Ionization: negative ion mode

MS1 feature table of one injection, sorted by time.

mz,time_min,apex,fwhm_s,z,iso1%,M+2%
330.125,1.83,6.7e1,3,-,-,-
162.898,1.83,7.1e0,4,-,-,-
120.998,1.84,1.2e1,5,-,-,-
567.055,1.84,8.1e0,6,-,-,-
468.094,1.85,6.0e1,2,-,-,-
405.074,1.85,1.0e1,4,-,-,-
350.036,1.85,7.2e0,3,-,-,-
1207.384,1.86,7.0e1,3,-,-,-
764.212,1.86,6.3e1,4,-,-,-
352.016,1.86,5.5e1,4,-,-,-
116.928,1.86,1.5e1,5,-,-,-
239.064,1.86,1.4e1,3,-,-,-
383.117,1.86,1.0e1,4,-,-,-
764.231,1.87,5.2e1,5,-,-,-
1209.363,1.87,1.8e1,2,-,-,-
306.082,1.88,5.6e1,6,-,-,-
685.195,1.88,1.3e1,6,-,-,-
161.046,1.88,1.1e1,3,-,-,-
151.047,1.88,9.0e0,6,-,-,-
428.162,1.89,3.1e1,4,-,-,-
635.105,1.89,3.6e1,3,-,-,-
520.059,1.89,1.1e1,6,-,-,-
712.129,1.89,7.1e0,4,-,-,-
709.116,1.90,3.0e1,4,-,-,-
1339.428,1.90,2.7e1,5,1,93,-
668.052,1.90,1.7e1,4,-,-,-
117.022,1.90,1.5e1,4,-,-,-
662.077,1.90,1.2e1,3,-,-,-
1062.206,1.90,7.1e0,4,-,-,-
326.114,1.92,6.6e1,3,-,-,-
669.191,1.92,1.5e1,3,2,47,-
172.965,1.93,1.1e1,5,-,-,-
704.041,1.93,7.1e0,5,-,-,-
1241.395,1.94,2.6e1,5,-,-,-
1079.343,1.94,8.1e0,4,-,-,-
220.065,1.95,1.3e1,4,-,-,-
854.257,1.95,8.1e0,4,-,-,-
178.055,1.96,4.6e1,4,-,-,-
179.055,1.96,1.2e1,7,-,-,-
634.070,1.96,1.0e1,6,-,-,-
260.029,1.97,3.0e1,5,-,-,-
558.099,1.98,7.1e0,4,-,-,-
130.088,1.99,3.2e1,4,-,-,-
113.030,1.99,1.2e1,7,-,-,-
162.986,1.99,1.1e1,3,-,-,-
178.846,1.99,7.1e0,3,-,-,-
548.974,2.00,4.0e1,5,-,-,-
340.111,2.00,1.9e1,3,-,-,-
102.953,2.00,1.3e1,5,-,-,-
448.020,2.00,9.1e0,4,-,-,-
520.083,2.00,2.4e1,5,-,-,-
152.902,2.00,1.9e1,3,-,-,-
452.400,2.00,1.1e1,4,-,-,-
386.065,2.01,6.8e1,3,-,-,-
1008.272,2.01,1.8e1,3,-,-,-
700.101,2.01,9.4e0,5,-,-,-
520.999,2.01,9.1e0,4,-,-,-
613.154,2.02,1.9e1,4,-,-,-
1160.839,2.02,1.2e1,3,-,-,-
1079.323,2.02,8.1e0,6,-,-,-
835.243,2.03,1.7e1,4,-,-,-
1160.365,2.03,1.4e1,6,-,-,-
178.988,2.03,8.5e0,4,-,-,-
779.250,2.04,9.2e0,4,-,-,-
103.925,2.05,1.4e1,11,-,-,-
282.092,2.05,4.4e1,3,-,-,-
133.051,2.05,2.4e1,4,-,-,-
1466.456,2.06,1.5e1,5,-,-,-
783.138,2.06,6.6e0,5,-,-,-
130.092,2.07,3.6e1,4,-,-,-
178.983,2.07,7.1e0,6,-,-,-
1191.383,2.08,5.2e1,5,-,-,-
1008.297,2.08,1.2e1,4,-,-,-
1079.323,2.09,1.8e1,3,1,56,-
565.061,2.09,1.8e1,4,-,-,-
1620.027,2.09,1.4e1,4,-,-,-
1160.852,2.09,9.1e0,6,-,-,-
113.025,2.10,9.1e0,10,-,-,-
1232.852,2.11,1.6e1,5,-,-,-
661.172,2.11,8.1e0,5,-,-,-
559.193,2.12,5.0e1,3,-,-,-
520.079,2.12,2.8e1,3,-,-,-
206.984,2.12,1.4e1,4,-,-,-
1111.347,2.12,1.1e1,5,-,-,-
102.952,2.13,2.4e1,3,-,-,-
342.098,2.13,8.1e0,3,-,-,-
1385.919,2.14,6.9e0,6,2,177,-
183.020,2.15,1.4e1,7,-,-,-
355.112,2.16,4.5e1,3,-,-,-
685.181,2.16,2.3e1,4,-,-,-
777.229,2.16,1.5e1,3,-,-,-
103.927,2.16,1.0e1,3,-,-,-
536.084,2.16,1.0e1,3,-,-,-
206.980,2.17,1.1e1,3,-,-,-
306.073,2.18,8.1e0,7,-,-,-
436.053,2.19,4.2e1,4,-,-,-
145.935,2.20,7.1e0,3,-,-,-
479.054,2.21,3.6e1,4,-,-,-
161.049,2.21,3.1e1,5,-,-,-
447.999,2.21,2.8e1,3,-,-,-
102.951,2.21,2.0e1,4,-,-,-
500.144,2.23,7.4e1,2,-,-,-
358.032,2.23,5.6e1,7,-,-,-
137.012,2.23,4.9e1,82,-,-,-
509.060,2.24,2.5e1,2,-,-,-
152.897,2.25,2.1e1,2,-,-,-
248.853,2.26,7.4e1,3,-,-,-
933.214,2.26,5.3e1,2,-,-,-
163.066,2.27,3.4e1,4,-,-,-
1169.078,2.27,7.3e1,3,-,-,-
470.021,2.27,7.0e1,4,-,-,-
1253.057,2.27,6.8e1,4,-,-,-
1516.186,2.27,6.1e1,4,-,-,-
343.079,2.27,6.0e1,3,-,-,-
1493.203,2.27,5.7e1,3,-,-,-
863.022,2.27,5.6e1,4,-,-,-
1653.145,2.27,4.5e1,3,-,-,-
1574.157,2.27,3.8e1,3,-,-,-
418.055,2.27,3.7e1,6,-,-,-
849.028,2.27,3.6e1,4,-,-,-
1141.143,2.27,3.6e1,4,-,-,-
1920.204,2.27,3.3e1,3,-,-,-
375.962,2.27,3.2e1,4,-,-,-
1249.083,2.27,2.1e1,4,-,-,-
456.011,2.28,6.3e1,4,-,-,-
1158.107,2.28,6.0e1,4,-,-,-
1588.161,2.28,5.6e1,3,-,-,-
1136.178,2.28,5.4e1,4,-,-,-
566.080,2.28,4.9e1,3,-,-,-
375.156,2.28,4.9e1,4,-,-,-
1626.103,2.28,4.6e1,4,-,-,-
375.408,2.28,4.2e1,3,-,-,-
176.007,2.28,3.9e1,5,-,-,-
178.990,2.28,3.9e1,4,-,-,-
145.057,2.28,3.9e1,4,-,-,-
292.993,2.28,3.7e1,4,-,-,-
847.032,2.28,3.5e1,4,-,-,-
939.132,2.28,2.8e1,5,-,-,-
1330.995,2.28,2.3e1,3,-,-,-
1251.039,2.29,7.5e1,4,-,-,-
897.980,2.29,7.2e1,5,1,72,-
1254.017,2.29,5.4e1,3,-,-,-
1180.054,2.29,3.8e1,5,1,87,-
1163.204,2.29,3.4e1,4,-,-,-
128.937,2.29,3.0e1,4,-,-,-
101.029,2.29,2.9e1,4,-,-,-
229.027,2.29,1.7e1,4,-,-,-
794.025,2.31,7.1e1,2,-,-,-
720.057,2.32,6.8e1,4,-,-,-
803.013,2.32,6.1e1,3,1,39,23
522.934,2.32,4.3e1,6,-,-,-
900.983,2.32,2.0e1,3,-,-,-
248.855,2.33,8.1e1,3,-,-,-
168.892,2.33,2.1e1,4,-,-,-
471.969,2.33,4.6e1,4,-,-,-
345.919,2.33,4.3e1,4,-,-,-
466.978,2.33,2.9e1,5,-,-,-
1069.247,2.34,4.4e1,2,-,-,-
468.983,2.34,2.1e1,3,-,-,-
184.878,2.34,1.7e1,4,-,-,-
116.931,2.35,1.9e1,4,-,-,-
538.122,2.36,3.4e1,5,-,-,-
103.924,2.36,8.1e0,3,-,-,-
137.013,2.37,5.3e1,5,-,-,-
226.887,2.37,1.9e1,6,-,-,-
161.051,2.37,1.4e1,3,-,-,-
374.345,2.38,1.2e1,3,-,-,-
400.083,2.39,6.1e1,3,-,-,-
562.996,2.40,5.0e1,3,-,-,-
650.030,2.40,2.0e1,2,-,-,-
424.975,2.40,1.3e1,4,-,-,-
119.052,2.41,1.7e1,4,-,-,-
179.042,2.42,4.9e1,3,-,-,-
163.046,2.42,4.5e1,3,-,-,-
534.101,2.44,6.5e1,3,-,-,-
349.033,2.44,1.2e1,3,-,-,-
404.074,2.45,5.0e1,4,-,-,-
358.029,2.45,4.1e1,5,-,-,-
611.152,2.45,2.1e1,7,-,-,-
113.026,2.45,1.1e1,6,-,-,-
178.986,2.45,9.9e0,3,-,-,-
162.898,2.45,8.1e0,10,-,-,-
482.007,2.45,7.8e0,4,-,-,-
398.002,2.45,7.1e0,5,-,-,-
401.998,2.46,6.7e1,2,1,32,-
1009.309,2.46,2.9e1,3,-,-,-
101.028,2.46,2.0e1,4,-,-,-
183.022,2.47,1.7e1,11,-,-,-
388.036,2.48,2.1e1,5,-,-,-
335.143,2.49,1.6e1,2,-,-,-
103.921,2.49,1.1e1,6,-,-,-
467.120,2.50,6.3e1,3,-,-,-
152.903,2.50,1.4e1,4,-,-,-
102.957,2.50,1.3e1,3,-,-,-
449.117,2.51,6.5e1,3,-,-,-
466.059,2.52,4.2e1,4,-,-,-
385.123,2.52,2.2e1,4,-,-,-
432.011,2.54,7.5e1,3,-,-,-
343.106,2.54,6.3e1,3,-,-,-
125.027,2.54,1.2e1,4,-,-,-
101.030,2.54,9.3e0,4,-,-,-
162.986,2.55,1.1e1,6,-,-,-
358.038,2.56,2.8e1,7,-,-,-
220.015,2.56,2.3e1,4,-,-,-
103.057,2.56,2.0e1,3,-,-,-
616.150,2.56,1.2e1,3,-,-,-
464.066,2.58,7.9e1,4,-,-,-
465.059,2.58,4.6e1,3,-,-,-
461.036,2.58,3.6e1,3,-,-,-
462.043,2.58,2.4e1,3,-,-,-
561.976,2.58,1.4e1,3,-,-,-
493.036,2.59,5.3e1,4,-,-,-
534.107,2.59,4.9e1,3,-,-,-
152.901,2.60,1.6e1,6,-,-,-
388.042,2.60,1.6e1,4,-,-,-
162.903,2.60,9.1e0,4,-,-,-
342.084,2.60,1.3e1,3,-,-,-
102.952,2.61,1.8e1,7,-,-,-
118.995,2.61,1.0e1,3,-,-,-
116.932,2.62,1.8e1,8,-,-,-
152.907,2.63,1.5e1,3,-,-,-
114.058,2.65,3.2e1,4,-,-,-
156.068,2.65,2.7e1,3,-,-,-
167.041,2.65,2.1e1,2,-,-,-
367.995,2.66,1.1e1,3,-,-,-
373.050,2.66,6.7e1,5,-,-,-
153.022,2.66,3.6e1,3,-,-,-
631.155,2.66,2.4e1,2,-,-,-
381.078,2.66,7.1e0,4,-,-,-
588.052,2.67,5.7e1,3,-,-,-
152.015,2.67,3.7e1,2,-,-,-
207.088,2.67,1.2e1,2,-,-,-
133.051,2.68,1.4e1,2,-,-,-
206.980,2.68,1.1e1,7,-,-,-
833.290,2.70,2.2e1,4,-,-,-
833.311,2.71,2.5e1,4,-,-,-
146.941,2.72,1.1e1,5,-,-,-
479.051,2.74,1.5e1,3,-,-,-
768.169,2.75,1.3e1,4,-,-,-
239.963,2.75,9.1e0,3,-,-,-
358.041,2.76,2.3e1,4,-,-,-
279.960,2.77,4.9e1,3,-,-,-
121.033,2.78,9.1e0,4,-,-,-
384.050,2.79,5.1e1,4,-,-,-
514.220,2.80,3.1e1,4,-,-,-
505.087,2.81,2.8e1,4,-,-,-
137.013,2.82,5.7e1,38,-,-,-
374.051,2.82,3.0e1,5,-,-,-
137.010,2.82,3.4e1,6,-,-,-
520.923,2.82,7.1e0,4,-,-,-
383.955,2.83,2.9e1,3,-,-,-
727.193,2.83,1.3e1,5,-,-,-
503.946,2.84,2.1e1,3,-,-,-
407.994,2.84,1.2e1,3,-,-,-
555.185,2.84,6.4e0,3,-,-,-
534.008,2.86,3.1e1,3,-,-,-
388.042,2.86,1.1e1,4,-,-,-
115.918,2.86,7.1e0,4,-,-,-
981.164,2.87,5.4e1,2,-,-,-
520.064,2.87,3.6e1,3,-,-,-
573.022,2.87,3.2e1,4,-,-,-
558.055,2.87,2.5e1,3,-,-,-
116.931,2.87,2.3e1,10,-,-,-
536.016,2.87,1.9e1,3,-,-,-
388.050,2.87,1.4e1,7,-,-,-
311.932,2.87,8.1e0,3,-,-,-
373.051,2.88,3.5e1,6,-,-,-
226.886,2.88,2.1e1,5,-,-,-
481.553,2.88,1.5e1,5,-,-,-
521.079,2.88,1.4e1,2,-,-,-
531.996,2.88,1.3e1,4,-,-,-
565.063,2.88,8.1e0,5,-,-,-
151.042,2.89,7.1e0,4,-,-,-
493.070,2.90,3.1e1,4,-,-,-
385.118,2.92,5.5e1,5,-,-,-
162.893,2.92,1.0e1,4,-,-,-
223.068,2.93,1.7e1,3,-,-,-
503.186,2.93,1.6e1,3,-,-,-
179.059,2.93,1.6e1,4,-,-,-
103.924,2.93,1.0e1,4,-,-,-
412.049,2.93,1.8e1,4,-,-,-
708.192,2.93,1.4e1,5,-,-,-
206.979,2.93,1.3e1,6,-,-,-
134.991,2.93,1.2e1,6,-,-,-
190.932,2.93,1.0e1,4,-,-,-
463.056,2.94,7.2e1,3,-,-,-
780.104,2.96,1.9e1,4,-,-,-
386.658,2.98,8.1e1,2,-,-,-
152.902,2.98,3.3e1,3,-,-,-
274.995,2.98,3.0e1,4,-,-,-
781.107,2.98,2.3e1,3,-,-,-
814.084,2.98,1.1e1,3,-,-,-
510.949,2.98,1.1e1,3,-,-,-
394.078,2.98,9.5e0,4,-,-,-
651.020,2.99,1.4e1,2,-,-,-
260.006,3.00,2.0e1,3,-,-,-
102.954,3.02,2.0e1,3,-,-,-
372.053,3.03,7.8e1,8,-,-,-
173.871,3.04,1.1e1,3,-,-,-
457.150,3.05,2.2e1,6,-,-,-
672.092,3.05,1.0e1,4,-,-,-
223.066,3.06,2.4e1,5,-,-,-
405.157,3.06,1.5e1,4,-,-,-
116.932,3.07,2.8e1,11,-,-,-
134.992,3.07,8.1e0,4,-,-,-
183.019,3.08,1.5e1,4,-,-,-
118.997,3.08,8.1e0,9,-,-,-
408.047,3.10,7.9e1,4,-,-,-
162.898,3.10,9.1e0,7,-,-,-
174.884,3.11,1.0e1,4,-,-,-
178.979,3.11,1.0e1,6,-,-,-
227.149,3.11,7.1e0,6,-,-,-
137.011,3.15,4.7e1,6,-,-,-
115.917,3.15,8.0e0,3,-,-,-
341.095,3.16,1.5e1,4,-,-,-
611.144,3.16,1.4e1,6,-,-,-
178.987,3.16,1.3e1,4,-,-,-
393.108,3.17,3.2e1,4,-,-,-
101.028,3.17,1.5e1,3,-,-,-
206.985,3.19,1.1e1,5,-,-,-
146.938,3.19,1.1e1,6,-,-,-
1473.526,3.20,2.3e1,4,-,-,-
358.029,3.20,1.3e1,5,-,-,-
153.026,3.21,2.0e1,3,-,-,-
385.125,3.21,4.8e1,6,-,-,-
429.984,3.21,3.7e1,4,-,-,-
495.086,3.21,1.5e1,3,-,-,-
162.985,3.21,1.0e1,4,-,-,-
145.935,3.21,8.8e0,8,-,-,-
262.866,3.21,7.1e0,6,-,-,-
223.061,3.22,1.7e1,7,-,-,-
137.020,3.23,7.9e1,2,-,-,-
440.046,3.23,8.1e0,3,-,-,-
135.048,3.24,2.7e1,3,-,-,-
102.951,3.25,2.1e1,12,-,-,-
103.921,3.25,9.4e0,5,-,-,-
116.933,3.26,2.4e1,4,-,-,-
152.898,3.26,8.1e0,5,-,-,-
285.025,3.26,7.5e1,3,-,-,-
193.058,3.26,2.1e1,5,-,-,-
209.045,3.26,1.7e1,2,-,-,-
475.148,3.28,6.6e1,3,-,-,-
727.215,3.29,8.1e0,4,-,-,-
811.214,3.30,1.2e1,4,-,-,-
173.879,3.30,8.1e0,6,-,-,-
137.012,3.31,5.1e1,7,-,-,-
767.139,3.31,4.2e1,4,-,-,-
190.931,3.31,9.0e0,4,-,-,-
383.106,3.32,2.2e1,3,-,-,-
145.931,3.32,1.0e1,5,-,-,-
519.155,3.32,1.3e1,2,-,-,-
609.135,3.32,1.3e1,4,-,-,-
654.155,3.34,3.7e1,4,-,-,-
386.061,3.34,1.9e1,5,-,-,-
159.896,3.35,6.4e0,7,-,-,-
784.154,3.36,5.9e1,7,-,-,-
1136.127,3.38,6.9e1,3,1,77,-
372.053,3.38,5.3e1,14,-,-,-
512.073,3.38,2.4e1,3,-,-,-
991.105,3.39,4.9e1,3,-,-,-
1934.284,3.40,7.3e1,3,-,-,-
1491.216,3.40,7.1e1,2,1,81,-
1434.289,3.40,6.7e1,2,-,-,-
1412.216,3.40,6.6e1,3,-,-,-
963.173,3.40,5.3e1,4,-,-,-
1448.149,3.40,3.3e1,3,-,-,-
766.072,3.40,2.4e1,4,-,-,-
168.896,3.40,1.7e1,6,-,-,-
1263.241,3.41,5.9e1,3,-,-,-
205.050,3.41,5.3e1,3,-,-,-
703.067,3.41,4.6e1,4,-,-,-
451.321,3.41,4.4e1,4,-,-,-
912.147,3.41,3.8e1,3,-,-,-
913.116,3.41,3.4e1,3,-,-,-
654.166,3.41,3.0e1,3,-,-,-
195.041,3.41,2.8e1,4,-,-,-
227.029,3.41,1.9e1,4,-,-,-
545.028,3.42,8.2e1,4,-,-,-
928.110,3.42,7.8e1,4,-,-,-
818.157,3.42,7.6e1,3,1,38,-
609.113,3.42,6.0e1,3,-,-,-
813.153,3.42,5.9e1,4,-,-,-
934.074,3.42,5.2e1,3,-,-,-
921.088,3.42,5.0e1,3,-,-,-
847.150,3.42,4.4e1,3,-,-,-
311.930,3.42,2.1e1,4,-,-,-
115.926,3.42,1.4e1,4,-,-,-
1047.012,3.42,7.5e1,3,1,40,-
345.919,3.42,4.9e1,5,-,-,-
465.060,3.42,4.5e1,5,-,-,-
1046.018,3.42,3.0e1,4,-,-,-
641.090,3.42,3.0e1,5,-,-,-
695.920,3.42,2.3e1,3,-,-,-
344.906,3.42,2.3e1,4,-,-,-
624.149,3.42,2.2e1,5,-,-,-
597.942,3.43,6.7e1,2,-,-,-
517.994,3.43,5.7e1,3,-,-,-
721.018,3.43,3.6e1,2,-,-,-
478.043,3.43,3.1e1,4,-,-,-
541.985,3.43,2.9e1,3,-,-,-
